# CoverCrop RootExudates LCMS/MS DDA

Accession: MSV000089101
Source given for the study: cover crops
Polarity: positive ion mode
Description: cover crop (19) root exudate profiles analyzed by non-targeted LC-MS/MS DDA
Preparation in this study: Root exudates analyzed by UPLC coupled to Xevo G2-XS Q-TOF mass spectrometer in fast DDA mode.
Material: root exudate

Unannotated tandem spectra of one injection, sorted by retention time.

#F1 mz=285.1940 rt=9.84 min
<peaks>
* 69.0700 -> 354;
* 95.0859 -> 999;
* 109.1026 -> 750;
* 123.1139 -> 294;
* 127.0617 -> 480;
* 131.0909 -> 300;
* 141.0730 -> 294;
* 161.1068 -> 330;
* 171.0829 -> 492;
* 171.1191 -> 564;
* 185.1211 -> 288;
* 187.0817 -> 306;
* 189.0888 -> 486;
* 199.1101 -> 300;
* 211.1146 -> 366;
* 229.1303 -> 306;
* 268.2245 -> 300;
* 285.1944 -> 850
</peaks>

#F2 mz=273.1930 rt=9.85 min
<peaks>
* 71.0917 -> 898;
* 83.0865 -> 376;
* 88.0778 -> 999;
* 101.0402 -> 519;
* 102.0933 -> 454;
* 103.0574 -> 519;
* 112.1269 -> 467;
* 117.0663 -> 480;
* 135.0451 -> 542;
* 161.0699 -> 376;
* 174.0763 -> 791;
* 176.1128 -> 389;
* 197.1013 -> 636;
* 224.0914 -> 467;
* 230.2618 -> 636;
* 255.1769 -> 610;
* 257.1954 -> 428;
* 259.1411 -> 545
</peaks>

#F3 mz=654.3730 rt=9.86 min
<peaks>
* 89.0564 -> 206;
* 124.0758 -> 214;
* 124.0857 -> 650;
* 149.1023 -> 230;
* 182.1210 -> 238;
* 270.1628 -> 270;
* 305.1418 -> 214;
* 347.1681 -> 999;
* 348.1628 -> 944;
* 349.1643 -> 206;
* 393.1413 -> 238;
* 399.2902 -> 286;
* 399.8129 -> 222;
* 429.1448 -> 222;
* 507.2917 -> 611;
* 542.2679 -> 262;
* 613.2909 -> 333;
* 628.8081 -> 238
</peaks>

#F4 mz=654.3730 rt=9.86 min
<peaks>
* 199.1279 -> 81;
* 297.1926 -> 76;
* 299.2001 -> 116;
* 327.1408 -> 135;
* 347.1642 -> 248;
* 347.1844 -> 999;
* 348.1647 -> 148;
* 348.1800 -> 287;
* 360.2691 -> 84;
* 429.0358 -> 76;
* 445.2767 -> 127;
* 507.3310 -> 81;
* 516.8740 -> 100;
* 517.1009 -> 94;
* 534.0436 -> 92;
* 555.2704 -> 84;
* 573.4432 -> 132;
* 636.3792 -> 81
</peaks>

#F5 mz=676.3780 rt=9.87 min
<peaks>
* 134.0812 -> 247;
* 194.1268 -> 761;
* 239.0417 -> 376;
* 295.1752 -> 999;
* 351.2115 -> 431;
* 367.1580 -> 293;
* 371.1584 -> 266;
* 377.0692 -> 275;
* 397.1474 -> 412;
* 452.2064 -> 339;
* 507.1772 -> 330;
* 507.2362 -> 275;
* 536.3777 -> 412;
* 540.0742 -> 431;
* 563.3191 -> 504;
* 565.3809 -> 257;
* 577.1367 -> 266;
* 659.2704 -> 385
</peaks>

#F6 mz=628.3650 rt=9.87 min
<peaks>
* 89.0611 -> 200;
* 105.0654 -> 219;
* 105.0731 -> 620;
* 105.0823 -> 200;
* 133.0863 -> 999;
* 177.1169 -> 188;
* 225.1219 -> 312;
* 225.1303 -> 624;
* 269.1533 -> 388;
* 329.1922 -> 188;
* 335.1584 -> 299;
* 359.2130 -> 185;
* 403.2474 -> 450;
* 419.2600 -> 197;
* 507.2979 -> 709;
* 508.2931 -> 210;
* 611.3576 -> 255;
* 628.3563 -> 305
</peaks>

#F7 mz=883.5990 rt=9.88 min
<peaks>
* 89.0613 -> 11;
* 133.0920 -> 8;
* 175.1043 -> 12;
* 365.2298 -> 9;
* 386.2738 -> 6;
* 445.2505 -> 6;
* 475.4793 -> 6;
* 536.3174 -> 7;
* 577.5794 -> 5;
* 632.1893 -> 6;
* 690.7216 -> 6;
* 722.3264 -> 9;
* 728.4155 -> 5;
* 826.3953 -> 6;
* 839.7571 -> 6;
* 844.2045 -> 8;
* 867.5706 -> 6;
* 883.5975 -> 999
</peaks>

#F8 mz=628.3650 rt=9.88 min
<peaks>
* 89.0620 -> 377;
* 105.0695 -> 554;
* 105.0759 -> 450;
* 133.0839 -> 383;
* 147.0798 -> 213;
* 147.0887 -> 255;
* 149.1003 -> 179;
* 177.1099 -> 524;
* 225.1271 -> 999;
* 225.1393 -> 229;
* 269.1519 -> 261;
* 335.1591 -> 411;
* 373.2164 -> 232;
* 403.2354 -> 779;
* 507.2833 -> 219;
* 507.3021 -> 470;
* 585.3611 -> 192;
* 587.3040 -> 197
</peaks>

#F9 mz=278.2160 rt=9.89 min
<peaks>
* 81.0704 -> 28;
* 95.0530 -> 35;
* 95.0861 -> 25;
* 173.0513 -> 30;
* 201.0460 -> 999;
* 223.1115 -> 24
</peaks>

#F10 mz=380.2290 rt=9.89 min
<peaks>
* 91.0546 -> 34;
* 138.0636 -> 34;
* 167.1035 -> 50;
* 193.0777 -> 37;
* 197.0963 -> 31;
* 249.1309 -> 97;
* 253.1563 -> 42;
* 255.1698 -> 41;
* 280.1780 -> 52;
* 281.1619 -> 156;
* 283.2075 -> 31;
* 294.1273 -> 51;
* 298.1833 -> 999;
* 299.1974 -> 132;
* 334.3306 -> 35;
* 335.1548 -> 47;
* 339.1699 -> 41;
* 339.2078 -> 39
</peaks>

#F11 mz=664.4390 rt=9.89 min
<peaks>
* 133.0822 -> 715;
* 193.1404 -> 419;
* 207.0620 -> 530;
* 217.1313 -> 727;
* 256.0321 -> 690;
* 259.2141 -> 431;
* 282.1764 -> 999;
* 295.1606 -> 456;
* 297.1889 -> 567;
* 337.1770 -> 688;
* 353.1725 -> 530;
* 412.7043 -> 493;
* 514.0125 -> 555;
* 517.2629 -> 431;
* 595.3272 -> 431;
* 620.2662 -> 530;
* 636.4246 -> 950;
* 647.3531 -> 419
</peaks>

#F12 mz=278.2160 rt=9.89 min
<peaks>
* 95.0877 -> 36;
* 173.0517 -> 36;
* 201.0462 -> 999;
* 209.0966 -> 42;
* 210.1064 -> 22
</peaks>

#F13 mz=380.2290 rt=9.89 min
<peaks>
* 109.1062 -> 121;
* 136.0771 -> 70;
* 147.1194 -> 61;
* 175.1508 -> 173;
* 217.1218 -> 98;
* 225.0843 -> 121;
* 253.1508 -> 61;
* 253.1667 -> 61;
* 262.0431 -> 65;
* 275.1295 -> 107;
* 276.9572 -> 65;
* 280.1695 -> 72;
* 298.1811 -> 999;
* 298.1935 -> 228;
* 299.1693 -> 99;
* 299.1822 -> 176;
* 335.1646 -> 100;
* 362.2507 -> 89
</peaks>

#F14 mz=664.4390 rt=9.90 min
<peaks>
* 65.0433 -> 695;
* 89.0607 -> 485;
* 133.0839 -> 590;
* 133.0939 -> 511;
* 221.1397 -> 999;
* 281.1934 -> 459;
* 298.1548 -> 551;
* 381.2137 -> 485;
* 382.1771 -> 577;
* 385.1866 -> 564;
* 460.2284 -> 394;
* 467.1916 -> 420;
* 605.0105 -> 695;
* 619.7502 -> 446;
* 625.2794 -> 577;
* 635.7167 -> 616;
* 647.3803 -> 761;
* 649.3269 -> 643
</peaks>

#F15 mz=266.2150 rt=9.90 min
<peaks>
* 84.0510 -> 262;
* 97.0690 -> 555;
* 98.9860 -> 999;
* 101.9508 -> 436;
* 112.9801 -> 492;
* 129.0734 -> 404;
* 141.0799 -> 301;
* 152.1072 -> 373;
* 169.1049 -> 365;
* 197.1313 -> 317;
* 208.0867 -> 270;
* 222.1125 -> 270;
* 224.1603 -> 285;
* 237.1549 -> 381;
* 238.1407 -> 301;
* 248.2397 -> 444;
* 252.1550 -> 539;
* 266.2115 -> 333
</peaks>

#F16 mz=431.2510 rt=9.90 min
<peaks>
* 59.0489 -> 684;
* 105.0341 -> 894;
* 157.0960 -> 999;
* 175.1470 -> 657;
* 181.0412 -> 657;
* 228.0707 -> 657;
* 232.1877 -> 946;
* 245.0924 -> 867;
* 270.1032 -> 763;
* 281.1936 -> 631;
* 304.0711 -> 736;
* 329.7344 -> 920;
* 343.1174 -> 657;
* 350.0973 -> 920;
* 369.2654 -> 736;
* 374.1629 -> 789;
* 386.2676 -> 684;
* 403.2603 -> 684
</peaks>

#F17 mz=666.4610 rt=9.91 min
<peaks>
* 119.0593 -> 758;
* 134.8469 -> 775;
* 144.0770 -> 500;
* 177.1207 -> 775;
* 211.1094 -> 999;
* 219.0710 -> 895;
* 285.2177 -> 482;
* 319.1990 -> 516;
* 320.2620 -> 741;
* 343.2563 -> 758;
* 355.2539 -> 724;
* 369.1610 -> 534;
* 369.1738 -> 689;
* 429.1766 -> 655;
* 538.5178 -> 844;
* 578.3401 -> 500;
* 603.3878 -> 585;
* 609.2876 -> 534
</peaks>

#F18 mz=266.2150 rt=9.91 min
<peaks>
* 95.0864 -> 253;
* 98.9856 -> 999;
* 101.9506 -> 123;
* 126.1280 -> 140;
* 128.0626 -> 127;
* 135.0458 -> 130;
* 166.1250 -> 133;
* 167.0813 -> 137;
* 169.1129 -> 203;
* 171.0833 -> 220;
* 183.0793 -> 130;
* 183.1178 -> 163;
* 196.1815 -> 360;
* 197.0969 -> 356;
* 207.1276 -> 137;
* 211.1166 -> 688;
* 225.0813 -> 143;
* 238.1320 -> 193
</peaks>

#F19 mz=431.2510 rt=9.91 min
<peaks>
* 57.0725 -> 348;
* 107.0888 -> 999;
* 108.0920 -> 370;
* 139.1142 -> 550;
* 186.0432 -> 673;
* 229.1037 -> 438;
* 265.1975 -> 370;
* 280.1689 -> 404;
* 289.2124 -> 483;
* 295.1689 -> 337;
* 307.2017 -> 629;
* 344.0132 -> 449;
* 345.1364 -> 550;
* 347.2327 -> 382;
* 349.1613 -> 393;
* 368.2399 -> 348;
* 371.1814 -> 427;
* 390.2935 -> 572
</peaks>

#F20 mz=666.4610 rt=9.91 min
<peaks>
* 101.0570 -> 392;
* 173.0997 -> 392;
* 195.0099 -> 581;
* 199.1162 -> 554;
* 259.2074 -> 797;
* 262.1567 -> 351;
* 353.2248 -> 365;
* 361.9987 -> 351;
* 369.1665 -> 621;
* 369.2172 -> 959;
* 371.1641 -> 999;
* 398.2129 -> 703;
* 433.4331 -> 500;
* 467.3877 -> 365;
* 512.0900 -> 432;
* 649.4120 -> 724;
* 650.3672 -> 797;
* 650.4199 -> 594
</peaks>

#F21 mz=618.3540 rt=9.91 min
<peaks>
* 110.0348 -> 448;
* 133.0838 -> 333;
* 175.1624 -> 379;
* 279.1382 -> 551;
* 279.1659 -> 310;
* 286.1802 -> 390;
* 313.1790 -> 413;
* 333.1386 -> 999;
* 335.1918 -> 505;
* 338.2308 -> 356;
* 372.1798 -> 471;
* 390.2243 -> 436;
* 416.7403 -> 368;
* 426.2170 -> 482;
* 452.2415 -> 505;
* 501.6534 -> 907;
* 595.8111 -> 356;
* 604.6874 -> 333
</peaks>

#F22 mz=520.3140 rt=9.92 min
<peaks>
* 87.0489 -> 389;
* 89.0607 -> 623;
* 105.0725 -> 847;
* 125.9355 -> 428;
* 133.0856 -> 545;
* 150.1017 -> 895;
* 221.1420 -> 649;
* 223.1198 -> 480;
* 248.2024 -> 999;
* 249.2211 -> 519;
* 269.1501 -> 402;
* 305.1390 -> 428;
* 321.1445 -> 999;
* 322.1508 -> 493;
* 334.1442 -> 999;
* 476.2875 -> 532;
* 479.3177 -> 947;
* 503.4360 -> 389
</peaks>

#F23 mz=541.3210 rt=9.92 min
<peaks>
* 71.0894 -> 999;
* 117.0896 -> 433;
* 124.0817 -> 385;
* 172.1244 -> 385;
* 175.1409 -> 373;
* 279.1821 -> 409;
* 280.9273 -> 373;
* 312.1985 -> 457;
* 343.0826 -> 493;
* 371.1650 -> 566;
* 385.3151 -> 674;
* 390.8214 -> 517;
* 419.3059 -> 397;
* 495.2631 -> 517;
* 496.1890 -> 505;
* 500.2736 -> 517;
* 501.2827 -> 397;
* 507.6058 -> 710
</peaks>

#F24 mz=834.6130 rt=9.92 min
<peaks>
* 59.0494 -> 170;
* 115.0743 -> 51;
* 117.0837 -> 68;
* 117.0920 -> 299;
* 119.1097 -> 78;
* 159.1413 -> 87;
* 175.1332 -> 599;
* 231.1566 -> 70;
* 233.1750 -> 318;
* 251.1913 -> 103;
* 291.2119 -> 227;
* 300.2764 -> 59;
* 582.4273 -> 101;
* 616.7087 -> 73;
* 702.4935 -> 61;
* 720.7310 -> 76;
* 817.5817 -> 183;
* 834.6180 -> 999
</peaks>

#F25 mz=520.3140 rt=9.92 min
<peaks>
* 80.0536 -> 515;
* 83.0875 -> 842;
* 87.0476 -> 624;
* 89.0587 -> 687;
* 114.1369 -> 515;
* 133.0765 -> 983;
* 167.1202 -> 468;
* 211.1108 -> 749;
* 266.1205 -> 593;
* 270.1951 -> 484;
* 304.0810 -> 609;
* 311.2687 -> 999;
* 314.1701 -> 577;
* 321.1484 -> 609;
* 348.0782 -> 453;
* 383.9988 -> 811;
* 498.7892 -> 468;
* 513.4453 -> 531
</peaks>

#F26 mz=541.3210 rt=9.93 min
<peaks>
* 89.0590 -> 506;
* 105.0725 -> 558;
* 117.0945 -> 999;
* 133.0885 -> 856;
* 177.1179 -> 908;
* 230.0970 -> 558;
* 236.1292 -> 493;
* 265.0606 -> 402;
* 371.1711 -> 925;
* 408.2036 -> 402;
* 437.3203 -> 779;
* 441.8019 -> 766;
* 443.1778 -> 545;
* 452.1189 -> 571;
* 461.3716 -> 415;
* 477.2599 -> 688;
* 523.2669 -> 480;
* 525.4012 -> 571
</peaks>

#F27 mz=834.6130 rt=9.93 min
<peaks>
* 99.0795 -> 86;
* 117.0830 -> 153;
* 117.0917 -> 542;
* 161.1201 -> 140;
* 175.1349 -> 999;
* 177.1501 -> 90;
* 219.1554 -> 92;
* 233.1786 -> 492;
* 289.2116 -> 132;
* 291.2188 -> 190;
* 349.2590 -> 217;
* 407.2950 -> 119;
* 750.3552 -> 80;
* 812.4689 -> 151;
* 816.5017 -> 80;
* 817.5870 -> 263;
* 818.6169 -> 90;
* 834.6168 -> 843
</peaks>

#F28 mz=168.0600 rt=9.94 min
<peaks>
* 115.0542 -> 75;
* 126.0482 -> 31;
* 127.0543 -> 280;
* 128.0625 -> 36;
* 129.0660 -> 30;
* 139.0545 -> 71;
* 140.0591 -> 30;
* 141.0686 -> 121;
* 141.0779 -> 35;
* 151.0541 -> 111;
* 152.0620 -> 999;
* 153.0685 -> 811;
* 154.0726 -> 46;
* 165.0705 -> 207;
* 165.0824 -> 28;
* 166.0752 -> 201
</peaks>

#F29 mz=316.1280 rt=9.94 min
<peaks>
* 125.0278 -> 79;
* 196.0865 -> 39;
* 211.1122 -> 999;
* 212.1169 -> 146;
* 237.0575 -> 58;
* 265.0940 -> 21;
* 293.0804 -> 23;
* 293.0926 -> 24
</peaks>

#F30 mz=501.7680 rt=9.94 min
<peaks>
* 89.0627 -> 41;
* 103.0566 -> 62;
* 103.0662 -> 28;
* 105.0708 -> 999;
* 106.0719 -> 48;
* 123.1311 -> 47;
* 133.0806 -> 49;
* 133.1093 -> 46;
* 147.0795 -> 64;
* 148.0871 -> 31;
* 174.0678 -> 29;
* 177.1205 -> 39;
* 236.1285 -> 27;
* 284.1412 -> 28;
* 380.1183 -> 53;
* 421.1462 -> 97;
* 485.2780 -> 30;
* 488.2216 -> 32
</peaks>

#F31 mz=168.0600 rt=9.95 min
<peaks>
* 115.0562 -> 111;
* 127.0542 -> 162;
* 127.0629 -> 26;
* 128.0660 -> 23;
* 139.0510 -> 33;
* 139.0589 -> 22;
* 140.0637 -> 23;
* 141.0697 -> 116;
* 151.0557 -> 98;
* 152.0619 -> 999;
* 153.0683 -> 763;
* 154.0739 -> 46;
* 165.0655 -> 64;
* 165.0752 -> 102;
* 166.0751 -> 173
</peaks>

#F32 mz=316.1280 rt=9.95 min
<peaks>
* 125.0275 -> 64;
* 196.0885 -> 74;
* 211.1125 -> 999;
* 212.1157 -> 140;
* 237.0559 -> 27;
* 265.0872 -> 30;
* 293.0888 -> 31
</peaks>

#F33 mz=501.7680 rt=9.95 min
<peaks>
* 71.0540 -> 41;
* 79.0533 -> 42;
* 103.0562 -> 45;
* 105.0700 -> 999;
* 106.0745 -> 67;
* 111.1221 -> 53;
* 133.0859 -> 41;
* 144.0747 -> 35;
* 147.0859 -> 31;
* 166.0909 -> 27;
* 177.1163 -> 31;
* 252.1526 -> 35;
* 304.0633 -> 39;
* 311.1725 -> 24;
* 380.1194 -> 23;
* 389.2676 -> 39;
* 421.1449 -> 64;
* 461.2768 -> 44
</peaks>

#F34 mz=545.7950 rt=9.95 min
<peaks>
* 79.0541 -> 33;
* 89.0604 -> 22;
* 103.0575 -> 62;
* 105.0696 -> 999;
* 106.0730 -> 82;
* 121.0675 -> 41;
* 131.0882 -> 32;
* 133.0859 -> 76;
* 134.0931 -> 28;
* 144.0742 -> 63;
* 144.0813 -> 76;
* 147.0800 -> 100;
* 149.0951 -> 31;
* 166.0844 -> 23;
* 225.1309 -> 31;
* 251.1514 -> 24;
* 525.2923 -> 29;
* 545.7926 -> 115
</peaks>

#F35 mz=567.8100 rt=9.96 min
<peaks>
* 105.0705 -> 999;
* 106.0757 -> 56;
* 133.0847 -> 53;
* 133.0925 -> 25;
* 144.0779 -> 77;
* 147.0812 -> 76;
* 149.1019 -> 57;
* 166.0881 -> 58;
* 177.1141 -> 47;
* 188.0998 -> 31;
* 210.1179 -> 21;
* 221.1368 -> 23;
* 225.1262 -> 46;
* 265.1858 -> 34;
* 567.8055 -> 131
</peaks>

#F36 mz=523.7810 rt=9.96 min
<peaks>
* 89.0561 -> 25;
* 105.0703 -> 999;
* 106.0740 -> 106;
* 121.0661 -> 21;
* 133.0837 -> 34;
* 147.0795 -> 76;
* 166.0920 -> 23;
* 189.0977 -> 22;
* 225.1350 -> 39;
* 251.1443 -> 23;
* 400.2451 -> 20;
* 443.2610 -> 22;
* 523.7757 -> 92
</peaks>

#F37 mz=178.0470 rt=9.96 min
<peaks>
* 151.0512 -> 42;
* 151.0587 -> 49;
* 152.0627 -> 999;
* 153.0664 -> 112;
* 174.1361 -> 24;
* 176.0593 -> 174;
* 176.0670 -> 145
</peaks>

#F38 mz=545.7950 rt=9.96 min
<peaks>
* 77.0404 -> 29;
* 89.0590 -> 35;
* 103.0577 -> 41;
* 105.0706 -> 999;
* 106.0714 -> 43;
* 106.0782 -> 25;
* 133.0842 -> 43;
* 144.0737 -> 43;
* 144.0833 -> 60;
* 145.0730 -> 21;
* 177.1115 -> 54;
* 188.1092 -> 25;
* 525.2931 -> 21;
* 545.7889 -> 114
</peaks>

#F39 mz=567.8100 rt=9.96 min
<peaks>
* 77.0403 -> 32;
* 103.0571 -> 23;
* 105.0703 -> 999;
* 106.0759 -> 47;
* 121.0679 -> 26;
* 133.0862 -> 91;
* 133.0945 -> 36;
* 144.0765 -> 132;
* 147.0815 -> 53;
* 149.0971 -> 28;
* 166.0872 -> 51;
* 177.1113 -> 28;
* 188.1064 -> 30;
* 225.1305 -> 49;
* 407.2999 -> 21;
* 567.8065 -> 140
</peaks>

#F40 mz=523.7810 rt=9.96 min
<peaks>
* 79.0527 -> 28;
* 89.0643 -> 27;
* 91.0581 -> 23;
* 103.0552 -> 48;
* 105.0707 -> 999;
* 106.0737 -> 70;
* 121.0659 -> 22;
* 133.0860 -> 88;
* 144.0752 -> 43;
* 147.0803 -> 55;
* 149.1005 -> 25;
* 166.0897 -> 28;
* 225.1226 -> 35;
* 468.2556 -> 21;
* 478.2585 -> 23;
* 523.7831 -> 72
</peaks>

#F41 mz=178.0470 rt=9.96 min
<peaks>
* 80.0469 -> 23;
* 96.9371 -> 38;
* 127.0474 -> 21;
* 128.0662 -> 70;
* 151.0500 -> 54;
* 151.0572 -> 30;
* 152.0618 -> 999;
* 152.0730 -> 157;
* 153.0517 -> 32;
* 153.0679 -> 136;
* 163.0462 -> 30;
* 164.0545 -> 32;
* 176.0628 -> 334
</peaks>

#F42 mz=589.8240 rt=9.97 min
<peaks>
* 89.0584 -> 62;
* 103.0570 -> 27;
* 105.0709 -> 999;
* 106.0742 -> 64;
* 133.0847 -> 94;
* 144.0790 -> 117;
* 147.0794 -> 45;
* 166.0894 -> 70;
* 166.0993 -> 26;
* 177.1114 -> 29;
* 188.1027 -> 24;
* 221.1353 -> 27;
* 225.1126 -> 22;
* 225.1280 -> 88;
* 226.1251 -> 20;
* 254.1469 -> 21
</peaks>

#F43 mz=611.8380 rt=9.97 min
<peaks>
* 89.0619 -> 75;
* 105.0697 -> 999;
* 106.0729 -> 56;
* 133.0874 -> 108;
* 144.0763 -> 141;
* 147.0818 -> 80;
* 149.0997 -> 38;
* 166.0902 -> 238;
* 177.1157 -> 33;
* 188.1032 -> 102;
* 188.1119 -> 50;
* 210.1110 -> 35;
* 210.1217 -> 29;
* 221.1390 -> 50;
* 225.1274 -> 115;
* 264.1424 -> 37;
* 333.1693 -> 37;
* 570.3089 -> 38
</peaks>

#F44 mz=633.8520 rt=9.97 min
<peaks>
* 89.0609 -> 130;
* 105.0707 -> 999;
* 106.0742 -> 88;
* 133.0869 -> 209;
* 133.0943 -> 62;
* 144.0764 -> 335;
* 147.0795 -> 129;
* 166.0914 -> 427;
* 177.1176 -> 119;
* 188.1008 -> 198;
* 210.1162 -> 98;
* 225.1260 -> 196;
* 232.1241 -> 51;
* 269.1536 -> 63;
* 371.1663 -> 56;
* 451.8388 -> 57;
* 460.2537 -> 77;
* 493.2808 -> 53
</peaks>

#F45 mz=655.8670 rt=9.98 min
<peaks>
* 89.0607 -> 73;
* 105.0696 -> 999;
* 106.0731 -> 70;
* 133.0857 -> 168;
* 144.0782 -> 239;
* 147.0798 -> 124;
* 166.0896 -> 440;
* 188.1008 -> 246;
* 210.1136 -> 68;
* 210.1269 -> 68;
* 225.1255 -> 113;
* 226.1264 -> 72;
* 232.1220 -> 68;
* 269.1480 -> 92;
* 482.2494 -> 157;
* 482.2654 -> 110;
* 482.7642 -> 98;
* 655.8630 -> 169
</peaks>

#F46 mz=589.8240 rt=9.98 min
<peaks>
* 89.0621 -> 29;
* 103.0556 -> 30;
* 105.0709 -> 999;
* 106.0733 -> 41;
* 121.0655 -> 30;
* 133.0865 -> 95;
* 144.0767 -> 198;
* 147.0783 -> 67;
* 149.0982 -> 39;
* 166.0888 -> 160;
* 177.1168 -> 61;
* 179.1355 -> 25;
* 188.1040 -> 64;
* 221.1329 -> 36;
* 225.1146 -> 43;
* 225.1301 -> 53;
* 225.1376 -> 24;
* 548.3150 -> 28
</peaks>

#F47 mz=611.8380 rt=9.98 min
<peaks>
* 89.0630 -> 66;
* 105.0704 -> 999;
* 106.0722 -> 70;
* 129.0739 -> 36;
* 133.0865 -> 102;
* 144.0751 -> 252;
* 147.0776 -> 52;
* 149.0980 -> 30;
* 166.0882 -> 170;
* 166.1010 -> 59;
* 177.1154 -> 118;
* 188.1048 -> 80;
* 210.1183 -> 37;
* 210.1308 -> 32;
* 221.1367 -> 37;
* 225.1227 -> 44;
* 225.1357 -> 33;
* 371.1624 -> 43
</peaks>

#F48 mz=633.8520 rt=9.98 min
<peaks>
* 89.0581 -> 81;
* 105.0696 -> 999;
* 133.0833 -> 104;
* 133.0910 -> 118;
* 144.0775 -> 340;
* 147.0805 -> 97;
* 166.0884 -> 112;
* 166.0993 -> 174;
* 177.1141 -> 96;
* 188.1008 -> 99;
* 188.1125 -> 89;
* 210.1166 -> 107;
* 225.1307 -> 87;
* 249.1344 -> 47;
* 460.2290 -> 87;
* 535.0657 -> 52;
* 615.3595 -> 73;
* 633.8492 -> 61
</peaks>

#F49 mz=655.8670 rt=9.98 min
<peaks>
* 89.0581 -> 148;
* 105.0710 -> 999;
* 106.0730 -> 137;
* 133.0855 -> 306;
* 144.0741 -> 337;
* 166.0885 -> 281;
* 177.1111 -> 110;
* 188.1025 -> 377;
* 210.1170 -> 185;
* 210.1317 -> 76;
* 225.1249 -> 199;
* 225.1330 -> 83;
* 232.1322 -> 138;
* 482.2576 -> 578;
* 482.7563 -> 255;
* 483.2583 -> 164;
* 600.0992 -> 87;
* 655.8686 -> 82
</peaks>

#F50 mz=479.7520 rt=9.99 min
<peaks>
* 103.0547 -> 20;
* 105.0697 -> 999;
* 106.0731 -> 75;
* 144.0760 -> 30;
* 144.0838 -> 25;
* 147.0815 -> 36;
* 479.7481 -> 195
</peaks>

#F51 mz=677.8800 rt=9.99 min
<peaks>
* 105.0711 -> 628;
* 131.0867 -> 78;
* 133.0869 -> 197;
* 144.0770 -> 198;
* 149.0965 -> 115;
* 166.0907 -> 155;
* 177.1086 -> 107;
* 188.1052 -> 94;
* 210.1136 -> 110;
* 225.1233 -> 78;
* 225.1307 -> 105;
* 232.1296 -> 149;
* 371.1595 -> 76;
* 504.2664 -> 999;
* 504.7680 -> 792;
* 522.7991 -> 75;
* 657.3646 -> 98;
* 677.8735 -> 73
</peaks>

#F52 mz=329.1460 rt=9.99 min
<peaks>
* 171.0775 -> 125;
* 175.0735 -> 124;
* 175.0823 -> 184;
* 189.0871 -> 378;
* 189.0981 -> 509;
* 227.0978 -> 165;
* 227.1085 -> 546;
* 227.1204 -> 119;
* 228.1082 -> 132;
* 239.1797 -> 117;
* 241.1228 -> 108;
* 251.1377 -> 145;
* 265.1601 -> 813;
* 266.1629 -> 172;
* 283.1697 -> 999;
* 293.1497 -> 280;
* 293.1623 -> 183;
* 311.1633 -> 347
</peaks>

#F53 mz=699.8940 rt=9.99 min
<peaks>
* 101.0644 -> 44;
* 105.0694 -> 280;
* 121.0675 -> 44;
* 133.0851 -> 122;
* 144.0743 -> 152;
* 166.0915 -> 130;
* 188.1050 -> 44;
* 225.1193 -> 44;
* 225.1296 -> 69;
* 225.1383 -> 46;
* 232.1342 -> 44;
* 371.1721 -> 70;
* 526.2827 -> 999;
* 526.7812 -> 472;
* 527.2854 -> 93;
* 527.3011 -> 104;
* 545.2842 -> 57;
* 657.3846 -> 42
</peaks>

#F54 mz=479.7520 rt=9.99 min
<peaks>
* 77.0433 -> 20;
* 103.0524 -> 24;
* 103.0575 -> 29;
* 105.0699 -> 999;
* 106.0728 -> 53;
* 177.1140 -> 21;
* 457.2348 -> 21;
* 479.7496 -> 210
</peaks>

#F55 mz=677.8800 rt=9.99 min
<peaks>
* 89.0607 -> 78;
* 105.0697 -> 497;
* 133.0820 -> 85;
* 133.0904 -> 74;
* 144.0767 -> 242;
* 166.0888 -> 82;
* 188.1027 -> 170;
* 210.1213 -> 116;
* 225.1317 -> 133;
* 256.1377 -> 83;
* 371.1642 -> 119;
* 479.2565 -> 72;
* 504.2702 -> 999;
* 504.7713 -> 689;
* 505.2689 -> 135;
* 523.7877 -> 72;
* 636.3483 -> 98;
* 677.8878 -> 139
</peaks>

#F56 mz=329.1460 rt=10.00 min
<peaks>
* 89.0695 -> 96;
* 189.0917 -> 372;
* 189.1027 -> 175;
* 197.0962 -> 140;
* 203.1129 -> 119;
* 209.1123 -> 92;
* 227.1021 -> 430;
* 227.1129 -> 290;
* 250.1443 -> 139;
* 251.1424 -> 94;
* 265.1583 -> 923;
* 265.1743 -> 118;
* 266.1783 -> 101;
* 283.1613 -> 415;
* 283.1729 -> 999;
* 284.1757 -> 106;
* 293.1597 -> 472;
* 311.1657 -> 310
</peaks>

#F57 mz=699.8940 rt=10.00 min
<peaks>
* 105.0704 -> 283;
* 105.0766 -> 75;
* 133.0867 -> 89;
* 144.0762 -> 104;
* 166.0907 -> 147;
* 188.1009 -> 75;
* 193.1266 -> 76;
* 210.1179 -> 84;
* 225.1285 -> 115;
* 232.1332 -> 60;
* 371.1716 -> 42;
* 526.2814 -> 999;
* 526.3059 -> 169;
* 526.7824 -> 839;
* 527.2820 -> 136;
* 545.2856 -> 73;
* 545.7936 -> 74;
* 658.3604 -> 48
</peaks>

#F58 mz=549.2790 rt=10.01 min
<peaks>
* 105.0693 -> 999;
* 106.0738 -> 438
</peaks>

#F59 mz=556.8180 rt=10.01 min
<peaks>
* 89.0605 -> 69;
* 103.0543 -> 51;
* 105.0702 -> 999;
* 106.0730 -> 91;
* 121.0643 -> 42;
* 131.0717 -> 37;
* 133.0855 -> 166;
* 177.1147 -> 60;
* 177.1243 -> 32;
* 221.1384 -> 35;
* 225.1246 -> 103;
* 225.1372 -> 26;
* 226.1311 -> 48;
* 235.1363 -> 33;
* 269.1604 -> 38;
* 283.1689 -> 31;
* 534.2532 -> 42;
* 534.7682 -> 41
</peaks>

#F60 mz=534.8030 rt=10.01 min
<peaks>
* 77.0401 -> 23;
* 80.0605 -> 27;
* 89.0578 -> 51;
* 89.0635 -> 56;
* 103.0571 -> 64;
* 105.0703 -> 999;
* 106.0684 -> 29;
* 106.0762 -> 45;
* 121.0657 -> 57;
* 133.0872 -> 117;
* 133.0974 -> 23;
* 147.0818 -> 37;
* 175.1065 -> 25;
* 177.1106 -> 21;
* 219.1247 -> 20;
* 225.1305 -> 97;
* 512.2432 -> 27
</peaks>

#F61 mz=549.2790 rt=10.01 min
<peaks>
* 102.0709 -> 489;
* 105.0718 -> 999;
* 106.0754 -> 191;
* 305.1673 -> 234;
* 523.2809 -> 369;
* 541.8065 -> 207
</peaks>

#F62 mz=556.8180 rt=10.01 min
<peaks>
* 77.0393 -> 30;
* 89.0567 -> 84;
* 89.0629 -> 62;
* 105.0713 -> 999;
* 106.0745 -> 67;
* 121.0648 -> 40;
* 129.0722 -> 21;
* 133.0879 -> 178;
* 147.0792 -> 31;
* 175.0953 -> 29;
* 175.1165 -> 21;
* 177.1114 -> 42;
* 177.1210 -> 24;
* 225.1318 -> 111;
* 226.1322 -> 23;
* 251.1442 -> 38;
* 313.1915 -> 45;
* 534.7601 -> 64
</peaks>

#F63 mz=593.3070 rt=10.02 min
<peaks>
* 105.0690 -> 870;
* 567.2942 -> 999
</peaks>

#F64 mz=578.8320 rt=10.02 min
<peaks>
* 89.0598 -> 230;
* 103.0578 -> 31;
* 105.0707 -> 999;
* 106.0713 -> 71;
* 106.0791 -> 50;
* 121.0604 -> 31;
* 121.0657 -> 44;
* 124.0803 -> 32;
* 131.0718 -> 40;
* 131.0924 -> 32;
* 133.0866 -> 110;
* 177.1148 -> 77;
* 225.1314 -> 175;
* 235.1433 -> 32;
* 265.1709 -> 46;
* 269.1607 -> 41;
* 548.8286 -> 32;
* 556.2748 -> 34
</peaks>

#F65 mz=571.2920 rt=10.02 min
<peaks>
* 103.0739 -> 291;
* 105.0691 -> 545;
* 105.0759 -> 352;
* 121.0658 -> 261;
* 133.0871 -> 262;
* 227.1989 -> 999;
* 228.1989 -> 467;
* 228.2084 -> 303;
* 545.2848 -> 271
</peaks>

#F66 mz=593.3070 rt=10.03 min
<peaks>
* 105.0691 -> 999;
* 568.6324 -> 491
</peaks>

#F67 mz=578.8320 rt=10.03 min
<peaks>
* 89.0618 -> 112;
* 102.0731 -> 44;
* 105.0706 -> 999;
* 106.0729 -> 86;
* 106.0791 -> 43;
* 121.0662 -> 45;
* 124.0815 -> 50;
* 133.0853 -> 344;
* 133.0946 -> 61;
* 155.0966 -> 69;
* 177.1127 -> 85;
* 225.1235 -> 56;
* 238.1435 -> 62;
* 269.1502 -> 56;
* 271.0698 -> 48;
* 497.1066 -> 42;
* 504.3223 -> 48;
* 556.2805 -> 90
</peaks>

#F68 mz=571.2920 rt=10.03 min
<peaks>
* 105.0669 -> 162;
* 105.0725 -> 315;
* 133.0959 -> 226;
* 227.2016 -> 999;
* 228.2074 -> 218;
* 429.1261 -> 136;
* 469.3292 -> 149;
* 531.2883 -> 142;
* 545.2892 -> 136
</peaks>

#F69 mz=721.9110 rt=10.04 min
<peaks>
* 89.0602 -> 136;
* 105.0706 -> 999;
* 133.0860 -> 212;
* 144.0765 -> 411;
* 166.0905 -> 307;
* 188.1031 -> 487;
* 210.1175 -> 462;
* 225.1236 -> 129;
* 232.1353 -> 145;
* 256.1329 -> 112;
* 269.1545 -> 128;
* 286.1703 -> 131;
* 300.1643 -> 110;
* 308.1641 -> 171;
* 330.1790 -> 141;
* 373.2157 -> 126;
* 548.3036 -> 139;
* 680.8638 -> 155
</peaks>

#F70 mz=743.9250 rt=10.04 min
<peaks>
* 89.0623 -> 327;
* 105.0705 -> 999;
* 133.0819 -> 163;
* 133.0885 -> 380;
* 144.0757 -> 638;
* 166.0878 -> 510;
* 188.1023 -> 348;
* 210.1174 -> 604;
* 225.1278 -> 170;
* 225.1411 -> 192;
* 232.1254 -> 234;
* 308.1703 -> 170;
* 330.1814 -> 240;
* 570.3120 -> 405;
* 570.8062 -> 353;
* 702.3902 -> 297;
* 702.8856 -> 155;
* 743.9178 -> 354
</peaks>

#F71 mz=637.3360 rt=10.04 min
<peaks>
* 105.0725 -> 999;
* 133.0836 -> 645;
* 145.1089 -> 531;
* 295.1768 -> 531;
* 619.3638 -> 674
</peaks>

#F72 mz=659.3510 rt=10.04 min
<peaks>
* 133.0881 -> 99;
* 227.2024 -> 999;
* 228.1900 -> 51;
* 228.2051 -> 312;
* 229.2053 -> 48;
* 295.1746 -> 51;
* 371.1590 -> 55;
* 378.1207 -> 43;
* 442.3461 -> 64;
* 537.1409 -> 48;
* 614.3766 -> 53
</peaks>

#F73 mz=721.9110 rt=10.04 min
<peaks>
* 89.0604 -> 142;
* 105.0698 -> 999;
* 105.0759 -> 452;
* 106.0752 -> 181;
* 133.0886 -> 321;
* 144.0781 -> 475;
* 166.0882 -> 336;
* 177.1128 -> 152;
* 188.1015 -> 406;
* 210.1186 -> 661;
* 225.1299 -> 189;
* 232.1290 -> 167;
* 254.1420 -> 209;
* 256.1377 -> 98;
* 278.1475 -> 162;
* 286.1531 -> 164;
* 308.6772 -> 180;
* 680.8749 -> 111
</peaks>

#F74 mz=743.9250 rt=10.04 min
<peaks>
* 89.0600 -> 210;
* 105.0708 -> 999;
* 133.0868 -> 343;
* 144.0818 -> 314;
* 166.0890 -> 154;
* 166.0970 -> 164;
* 188.1008 -> 356;
* 188.1088 -> 184;
* 210.1105 -> 142;
* 210.1196 -> 188;
* 226.1302 -> 180;
* 232.1284 -> 432;
* 278.1449 -> 131;
* 286.1513 -> 136;
* 373.2179 -> 133;
* 684.3923 -> 236;
* 702.9006 -> 239;
* 743.9310 -> 318
</peaks>
